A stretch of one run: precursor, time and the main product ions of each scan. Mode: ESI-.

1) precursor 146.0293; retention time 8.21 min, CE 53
Mass | Abund
60.436 | 9385
62.782 | 8579
73.325 | 8535
79.895 | 10000
88.800 | 9409
97.919 | 9946
105.606 | 9473
110.521 | 9072

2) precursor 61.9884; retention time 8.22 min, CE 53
Mass | Abund
61.988 | 10000

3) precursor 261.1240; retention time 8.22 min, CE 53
Mass | Abund
56.084 | 1042
58.077 | 1131
91.990 | 10000
113.073 | 2140
261.124 | 2078

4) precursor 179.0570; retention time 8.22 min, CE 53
Mass | Abund
91.993 | 10000
122.413 | 5981

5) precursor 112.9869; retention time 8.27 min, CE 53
Mass | Abund
63.296 | 318
68.996 | 10000

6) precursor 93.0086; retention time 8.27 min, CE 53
Mass | Abund
53.010 | 8290
70.034 | 10000
93.011 | 9636

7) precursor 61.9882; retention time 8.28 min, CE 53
Mass | Abund
61.988 | 10000

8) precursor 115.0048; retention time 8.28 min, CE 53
Mass | Abund
58.016 | 3669
62.078 | 3389
71.014 | 5249
91.993 | 10000

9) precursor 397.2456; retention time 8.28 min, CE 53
Mass | Abund
64.067 | 1533
91.988 | 6089
91.994 | 6562
166.920 | 1938
183.152 | 3665
227.141 | 2832
257.158 | 2133
358.086 | 1707
397.248 | 10000

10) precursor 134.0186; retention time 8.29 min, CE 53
Mass | Abund
67.048 | 6676
91.992 | 10000
104.890 | 8667
116.009 | 9790

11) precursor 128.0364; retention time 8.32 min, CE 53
Mass | Abund
53.246 | 1256
73.655 | 1628
80.497 | 1526
118.626 | 1531
122.538 | 1616
128.037 | 10000

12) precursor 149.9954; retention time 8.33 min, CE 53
Mass | Abund
65.055 | 6035
67.072 | 6323
68.888 | 6523
91.990 | 10000
149.995 | 6865

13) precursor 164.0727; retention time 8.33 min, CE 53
Mass | Abund
71.979 | 1982
72.009 | 2910
91.990 | 2512
123.841 | 2035
148.050 | 10000

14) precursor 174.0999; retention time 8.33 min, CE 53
Mass | Abund
91.992 | 10000
97.870 | 1238
100.854 | 1309
102.961 | 1162
128.960 | 1489
156.077 | 2524

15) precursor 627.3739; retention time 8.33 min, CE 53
Mass | Abund
82.018 | 4883
91.991 | 10000
121.085 | 5195
144.902 | 5464
151.816 | 4910
210.131 | 5234

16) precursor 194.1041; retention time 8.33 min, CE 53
Mass | Abund
50.749 | 2325
69.832 | 2546
81.727 | 2878
90.219 | 3196
91.991 | 10000
142.930 | 3262
143.866 | 3093

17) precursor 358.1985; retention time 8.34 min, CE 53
Mass | Abund
52.508 | 2410
61.601 | 2566
61.843 | 2832
63.715 | 2340
66.564 | 3171
66.838 | 3105
81.830 | 2773
91.990 | 10000
149.504 | 3198
332.276 | 3545
350.967 | 3281

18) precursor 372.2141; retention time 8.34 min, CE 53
Mass | Abund
79.049 | 3911
91.988 | 4031
91.993 | 10000
96.900 | 3503
130.880 | 3413
244.841 | 3708
372.214 | 4802

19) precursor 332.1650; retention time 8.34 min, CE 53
Mass | Abund
91.991 | 10000
116.147 | 3503
139.002 | 3611
143.186 | 3481
332.166 | 5942

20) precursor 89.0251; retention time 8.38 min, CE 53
Mass | Abund
51.191 | 300
72.639 | 263
78.884 | 301
89.025 | 10000

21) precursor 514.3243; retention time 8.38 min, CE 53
Mass | Abund
79.958 | 10000
88.056 | 5969
91.993 | 9872
502.800 | 8010
512.187 | 6344

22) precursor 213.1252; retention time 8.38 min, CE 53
Mass | Abund
50.862 | 2030
69.467 | 2549
87.681 | 2402
97.518 | 2427
104.427 | 2751
117.066 | 2781
140.468 | 2312
169.136 | 3291
213.126 | 10000

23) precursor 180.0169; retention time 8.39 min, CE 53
Mass | Abund
51.741 | 4385
55.699 | 3867
65.110 | 4224
66.633 | 4556
89.831 | 4724
91.989 | 7676
92.824 | 4646
92.985 | 10000
110.651 | 4307
142.876 | 4851
175.691 | 5176

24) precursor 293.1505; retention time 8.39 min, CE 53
Mass | Abund
71.016 | 1008
74.067 | 1025
91.991 | 10000
250.031 | 1259
258.887 | 1227
269.014 | 1184

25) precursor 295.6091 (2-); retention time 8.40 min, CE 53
Mass | Abund
51.164 | 689
54.820 | 725
72.598 | 684
79.915 | 924
79.958 | 5508
91.989 | 898
91.993 | 1519
96.961 | 10000
107.346 | 829
109.616 | 734
110.864 | 930
141.953 | 833
341.122 | 1040
494.261 | 1335

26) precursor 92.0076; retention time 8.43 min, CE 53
Mass | Abund
66.354 | 8344
68.194 | 9590
69.303 | 8732
70.145 | 9468
70.474 | 9862
85.908 | 10000
88.495 | 9347

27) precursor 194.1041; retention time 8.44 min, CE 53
Mass | Abund
59.014 | 9761
91.992 | 10000
134.951 | 9219
155.111 | 8452

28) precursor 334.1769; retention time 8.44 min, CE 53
Mass | Abund
66.345 | 3267
79.410 | 3279
91.991 | 6367
92.963 | 3545
334.179 | 10000

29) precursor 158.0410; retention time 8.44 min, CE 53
Mass | Abund
52.020 | 3689
71.084 | 5532
91.990 | 10000
98.009 | 6782
103.074 | 4436

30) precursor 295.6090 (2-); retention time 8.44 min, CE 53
Mass | Abund
79.958 | 7188
80.966 | 681
83.498 | 319
91.990 | 692
96.961 | 10000
106.982 | 732
149.168 | 364
271.140 | 320
295.609 | 799
478.375 | 326
494.256 | 1802
495.261 | 655
569.757 | 367
580.530 | 330

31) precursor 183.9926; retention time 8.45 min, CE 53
Mass | Abund
68.996 | 10000
69.999 | 4456
89.020 | 1354
104.921 | 1172
113.990 | 1703

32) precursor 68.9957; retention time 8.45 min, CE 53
Mass | Abund
62.516 | 10000

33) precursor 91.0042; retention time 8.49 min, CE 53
Mass | Abund
54.840 | 8516
61.719 | 10000
78.992 | 9482

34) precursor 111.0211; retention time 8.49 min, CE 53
Mass | Abund
53.733 | 3066
60.181 | 3613
97.690 | 3721
111.021 | 10000

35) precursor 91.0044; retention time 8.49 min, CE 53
Mass | Abund
74.768 | 8296
88.823 | 10000

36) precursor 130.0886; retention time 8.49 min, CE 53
Mass | Abund
91.991 | 5439
102.902 | 2222
119.934 | 2013
130.089 | 10000

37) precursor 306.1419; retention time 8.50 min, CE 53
Mass | Abund
59.947 | 4595
89.948 | 5532
97.006 | 10000
102.862 | 7104

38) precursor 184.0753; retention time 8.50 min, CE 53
Mass | Abund
68.996 | 10000
69.999 | 5620
91.993 | 1647
113.990 | 2334
118.068 | 1213

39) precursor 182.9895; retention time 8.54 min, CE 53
Mass | Abund
68.996 | 10000
112.987 | 2637

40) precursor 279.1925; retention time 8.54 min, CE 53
Mass | Abund
59.931 | 818
91.991 | 3772
96.972 | 862
130.089 | 10000
185.890 | 767
192.968 | 981

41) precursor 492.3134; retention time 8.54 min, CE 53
Mass | Abund
63.975 | 4270
65.965 | 3733
91.992 | 10000
92.031 | 4209
139.077 | 4719
160.009 | 4922
162.974 | 4705
259.769 | 5249
488.103 | 5566

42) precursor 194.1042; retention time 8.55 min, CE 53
Mass | Abund
53.468 | 3337
59.249 | 3740
80.479 | 3171
91.988 | 7036
91.993 | 10000
109.984 | 3901
122.259 | 3560
133.558 | 4207
134.686 | 4326
147.381 | 4565

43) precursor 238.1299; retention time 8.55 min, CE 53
Mass | Abund
73.099 | 2610
76.901 | 2374
89.025 | 7378
91.992 | 10000
117.856 | 2837
168.219 | 2698

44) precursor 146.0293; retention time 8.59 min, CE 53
Mass | Abund
52.954 | 7134
62.996 | 8252
75.629 | 8945
79.502 | 9009
109.596 | 10000

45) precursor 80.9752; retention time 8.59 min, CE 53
Mass | Abund
51.496 | 7891
61.635 | 8457
63.573 | 9053
66.197 | 10000
69.765 | 9487
71.394 | 8804

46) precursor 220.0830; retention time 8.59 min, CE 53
Mass | Abund
51.894 | 3235
59.014 | 10000
69.961 | 4258
91.989 | 6597
91.993 | 8022

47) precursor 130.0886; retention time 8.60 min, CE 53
Mass | Abund
52.163 | 7598
62.008 | 8960
66.439 | 8188
98.068 | 10000
100.364 | 9780

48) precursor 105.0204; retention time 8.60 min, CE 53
Mass | Abund
59.014 | 5640
72.993 | 4265
85.032 | 2340
105.021 | 10000

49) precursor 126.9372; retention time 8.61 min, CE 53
Mass | Abund
59.046 | 2389
60.354 | 2296
65.870 | 2301
82.947 | 10000
88.348 | 2859
89.810 | 2878

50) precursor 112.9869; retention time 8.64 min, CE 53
Mass | Abund
68.996 | 10000
91.987 | 311
91.994 | 532
112.987 | 388

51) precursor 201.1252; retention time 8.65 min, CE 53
Mass | Abund
87.057 | 938
91.989 | 1788
91.994 | 1017
96.993 | 858
130.089 | 3020
140.110 | 891
157.136 | 4810
197.176 | 931
199.012 | 884
201.126 | 10000

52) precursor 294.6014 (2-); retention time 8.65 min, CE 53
Mass | Abund
71.528 | 349
78.163 | 346
79.958 | 5776
80.966 | 739
96.961 | 10000
102.141 | 335
106.983 | 486
347.427 | 369
373.121 | 340
382.727 | 346
385.638 | 329
389.849 | 345
399.017 | 335
492.243 | 2329

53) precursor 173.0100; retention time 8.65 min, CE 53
Mass | Abund
70.691 | 8320
83.966 | 9316
91.993 | 10000
127.955 | 9155

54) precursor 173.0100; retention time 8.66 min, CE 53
Mass | Abund
59.014 | 2133
87.009 | 10000
91.988 | 3640
91.993 | 7881

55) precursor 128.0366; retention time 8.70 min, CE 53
Mass | Abund
53.498 | 671
57.256 | 692
73.122 | 879
75.243 | 844
77.287 | 768
78.499 | 821
85.980 | 831
86.700 | 997
88.145 | 1024
100.887 | 842
128.037 | 10000

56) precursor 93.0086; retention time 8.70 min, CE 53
Mass | Abund
50.979 | 3550
65.015 | 10000
89.936 | 4114
93.010 | 6782

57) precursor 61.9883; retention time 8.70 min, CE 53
Mass | Abund
61.988 | 10000

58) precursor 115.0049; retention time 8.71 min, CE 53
Mass | Abund
55.053 | 1244
69.021 | 1351
71.014 | 2725
91.991 | 10000

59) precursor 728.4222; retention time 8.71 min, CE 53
Mass | Abund
66.035 | 1510
73.041 | 1505
91.990 | 2522
91.995 | 1224
95.026 | 2089
130.089 | 2891
148.975 | 1454
180.104 | 1251
186.126 | 1938
223.111 | 1606
466.971 | 1157
588.329 | 1232
601.431 | 1309
728.423 | 10000

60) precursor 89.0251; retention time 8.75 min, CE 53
Mass | Abund
50.690 | 190
57.403 | 172
61.997 | 225
71.014 | 259
79.820 | 229
89.025 | 10000

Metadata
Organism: Mus musculus
MS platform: Thermo Q Exactive Orbitrap
Dose: 3 µg per mouse
Treatment: intracerebroventricular leptin
Time: 4 h after injection
Material: duodenum intestinal content
This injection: treatment group: Leptin; sample source: Intestinal content
Study: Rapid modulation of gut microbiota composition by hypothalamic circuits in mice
